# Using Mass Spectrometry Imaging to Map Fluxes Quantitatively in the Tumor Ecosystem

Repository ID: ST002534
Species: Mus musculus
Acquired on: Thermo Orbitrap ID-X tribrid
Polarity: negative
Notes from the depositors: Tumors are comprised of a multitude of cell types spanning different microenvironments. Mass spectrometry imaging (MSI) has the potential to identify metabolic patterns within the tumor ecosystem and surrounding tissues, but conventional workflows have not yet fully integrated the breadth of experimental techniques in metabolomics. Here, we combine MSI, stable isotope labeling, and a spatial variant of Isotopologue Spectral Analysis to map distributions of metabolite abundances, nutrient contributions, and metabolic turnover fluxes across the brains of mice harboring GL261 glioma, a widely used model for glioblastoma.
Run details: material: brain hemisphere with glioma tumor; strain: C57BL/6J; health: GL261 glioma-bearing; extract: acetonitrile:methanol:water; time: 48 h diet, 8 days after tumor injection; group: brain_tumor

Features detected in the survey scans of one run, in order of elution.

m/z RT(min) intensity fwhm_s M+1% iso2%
379.100 3.24 5.3e3 13 - -
151.062 3.24 5.2e3 13 - -
150.059 3.24 4.9e3 13 - -
72.993 3.24 4.3e3 13 - -
344.035 3.24 4.2e3 17 - -
117.929 3.24 3.8e3 48 - -
386.124 3.24 3.2e3 11 - -
74.991 3.24 3.0e3 28 - -
388.131 3.24 2.6e3 9 - -
105.044 3.24 2.1e3 86 - -
200.056 3.24 1.8e3 15 - -
93.029 3.27 1.7e4 9 12 -
149.056 3.27 7.4e3 15 - -
136.028 3.27 5.4e3 11 - -
190.052 3.27 4.7e3 17 - -
165.019 3.27 3.3e3 15 - -
98.025 3.27 3.2e3 13 - -
68.996 3.27 2.0e3 11 - -
78.967 3.30 6.9e3 30 - -
140.048 3.30 6.0e3 13 - -
87.009 3.30 5.5e3 26 - -
293.052 3.30 3.7e3 13 - -
425.015 3.30 3.3e3 7 - -
96.970 3.30 2.7e3 24 - -
330.004 3.30 2.2e3 9 - -
103.015 3.30 1.9e3 11 - -
78.918 3.33 2.8e4 7 - -
80.916 3.33 2.6e4 7 - -
324.986 3.33 1.1e4 9 13 -
322.988 3.33 1.0e4 11 - -
78.959 3.33 7.0e3 17 - -
199.091 3.33 6.6e3 7 - -
95.035 3.33 5.2e3 13 - -
331.015 3.33 3.9e3 11 - -
333.013 3.33 3.8e3 11 - -
330.012 3.33 3.3e3 11 - -
332.018 3.33 3.1e3 7 - -
332.009 3.33 3.0e3 9 - -
334.016 3.33 2.8e3 11 - -
331.007 3.33 2.7e3 13 - -
252.935 3.33 2.6e3 13 - -
245.078 3.33 2.5e3 17 - -
93.009 3.33 2.3e3 7 - -
346.119 3.33 2.3e3 15 - -
328.005 3.33 2.1e3 7 - -
225.055 3.33 2.1e3 15 - -
383.115 3.33 1.8e3 11 - -
270.946 3.36 2.3e4 15 6 89
157.013 3.36 1.0e4 15 21 17
142.917 3.36 7.8e3 11 - -
99.926 3.36 7.2e3 19 - -
147.030 3.36 7.0e3 15 - -
102.020 3.36 6.7e3 11 - -
88.040 3.36 5.0e3 11 - -
169.849 3.36 4.5e3 11 - -
254.698 3.36 4.4e3 36 - -
254.882 3.36 3.8e3 15 - -
180.842 3.36 3.2e3 7 - -
329.008 3.36 3.2e3 13 - -
254.933 3.36 3.1e3 11 - -
723.354 3.36 3.1e3 17 - -
313.082 3.36 2.3e3 6 - -
278.964 3.36 2.1e3 13 - -
276.966 3.36 2.1e3 15 - -
256.370 3.36 1.7e3 38 - -
329.000 3.36 1.7e3 7 - -
167.851 3.40 2.5e3 17 - -
173.009 3.43 7.3e3 30 - -
164.071 3.43 4.4e3 8 - -
189.079 3.43 2.9e3 19 - -
117.019 3.43 2.6e3 41 - -
194.906 3.46 3.6e4 13 - -
194.096 3.46 7.5e3 17 - -
191.086 3.46 7.5e3 17 - -
190.082 3.46 5.7e3 17 - -
78.967 3.46 5.7e3 10 - -
188.076 3.46 1.8e3 11 - -
197.958 3.46 1.7e3 30 - -
172.958 3.49 3.1e4 6 - -
192.089 3.49 1.0e4 19 - -
130.931 3.49 7.4e3 13 - -
71.014 3.49 7.3e3 15 - -
193.072 3.49 6.4e3 13 - -
193.092 3.49 5.9e3 19 - -
173.494 3.49 4.5e3 11 - -
396.865 3.49 4.0e3 29 - -
130.022 3.49 3.9e3 21 - -
252.884 3.49 3.6e3 13 - -
344.036 3.49 3.1e3 26 - -
731.698 3.49 3.1e3 32 132 -
723.358 3.49 3.1e3 25 - -
198.088 3.49 2.9e3 13 - -
194.939 3.49 2.6e3 10 - -
292.892 3.49 2.5e3 29 - -
194.902 3.49 2.5e3 27 - -
140.083 3.49 2.3e3 17 - -
185.003 3.49 2.2e3 11 - -
256.704 3.49 1.8e3 36 - -
134.036 3.52 7.4e3 13 - -
722.345 3.52 6.8e3 8 - -
245.097 3.52 5.9e3 13 - -
199.089 3.52 5.8e3 13 - -
259.113 3.52 3.3e3 11 - -
414.874 3.52 3.2e3 8 - -
116.934 3.52 3.1e3 17 - -
233.030 3.52 3.0e3 45 - -
337.897 3.52 2.3e3 15 - -
259.059 3.52 2.2e3 11 - -
168.050 3.52 2.2e3 11 - -
315.023 3.52 2.1e3 36 - -
192.911 3.52 2.1e3 10 - -
117.928 3.55 5.4e3 11 11 -
90.028 3.59 3.0e4 92 - -
126.905 3.59 2.4e4 90 - -
173.009 3.59 1.4e4 10 - -
128.035 3.59 9.7e3 13 - -
474.843 3.59 5.5e3 29 - -
191.055 3.59 4.6e3 10 - -
98.025 3.59 3.2e3 23 - -
188.032 3.59 3.2e3 23 - -
125.900 3.59 2.9e3 21 - -
79.957 3.59 2.8e3 42 - -
732.025 3.59 2.6e3 21 130 -
198.954 3.62 6.5e3 49 - -
155.002 3.62 6.4e3 40 - -
185.022 3.62 4.7e3 21 - -
338.037 3.62 4.2e3 13 - -
414.876 3.62 3.8e3 27 - -
154.947 3.65 3.3e4 23 - -
236.005 3.65 2.2e4 34 8 -
101.024 3.65 2.0e4 28 - -
75.962 3.65 1.7e4 64 - -
272.883 3.65 1.5e4 25 - -
336.898 3.65 1.4e4 25 22 10
722.354 3.65 1.0e4 34 99 -
157.123 3.65 9.5e3 46 9 -
147.045 3.65 7.2e3 13 - -
256.236 3.65 7.1e3 183 - -
87.009 3.65 6.8e3 11 - -
145.014 3.65 6.3e3 17 - -
123.902 3.65 6.0e3 19 - -
121.029 3.65 5.3e3 28 - -
284.268 3.65 5.1e3 50 - -
132.929 3.65 3.9e3 42 - -
335.902 3.65 3.5e3 21 - -
171.139 3.65 3.4e3 90 - -
173.957 3.65 3.0e3 23 - -
155.947 3.65 3.0e3 27 - -
127.076 3.65 2.4e3 17 - -
199.170 3.65 2.4e3 92 - -
242.025 3.65 2.4e3 36 - -
209.030 3.65 2.4e3 17 - -
257.026 3.65 2.3e3 23 - -
174.955 3.65 2.1e3 19 - -
356.099 3.65 1.9e3 11 - -
172.958 3.68 3.7e4 21 - -
191.020 3.68 3.6e4 8 - -
95.980 3.68 3.4e4 19 12 -
78.959 3.68 2.1e4 23 - -
99.926 3.68 1.5e4 19 - -
85.030 3.68 1.5e4 39 - -
276.932 3.68 8.9e3 27 - -
235.954 3.68 8.2e3 23 - -
102.056 3.68 3.8e3 19 - -
169.098 3.68 3.6e3 130 - -
253.031 3.68 3.3e3 34 - -
83.014 3.68 3.3e3 75 - -
142.998 3.68 3.1e3 23 - -
93.009 3.68 2.5e3 126 - -
177.034 3.68 2.1e3 21 - -
313.931 3.68 1.8e3 25 - -
99.009 3.71 2.6e4 38 - -
117.019 3.71 2.5e3 10 - -
254.010 3.71 2.2e3 30 - -
105.936 3.71 2.0e3 25 - -
91.021 3.74 2.3e4 11 - -
194.940 3.74 3.7e3 23 - -
273.883 3.74 2.8e3 25 - -
105.019 3.74 2.7e3 8 - -
310.902 3.74 2.6e3 23 - -
151.025 3.78 2.6e4 6 - -
173.009 3.78 2.4e4 24 - -
99.926 3.78 1.6e4 15 - -
293.176 3.78 1.0e4 154 - -
237.125 3.78 8.7e3 90 - -
134.036 3.78 8.6e3 48 - -
117.929 3.78 7.9e3 23 - -
195.906 3.78 7.9e3 27 13 -
92.022 3.78 6.7e3 54 - -
121.029 3.78 5.8e3 48 - -
372.971 3.78 5.2e3 25 - -
114.934 3.78 3.7e3 32 - -
226.083 3.78 3.5e3 11 - -
100.986 3.78 3.4e3 29 - -
178.051 3.78 3.3e3 27 - -
100.926 3.78 2.6e3 19 - -
350.860 3.78 2.4e3 25 - -
87.003 3.78 2.4e3 11 - -
255.229 3.78 2.3e3 25 - -
93.973 3.78 2.3e3 32 - -
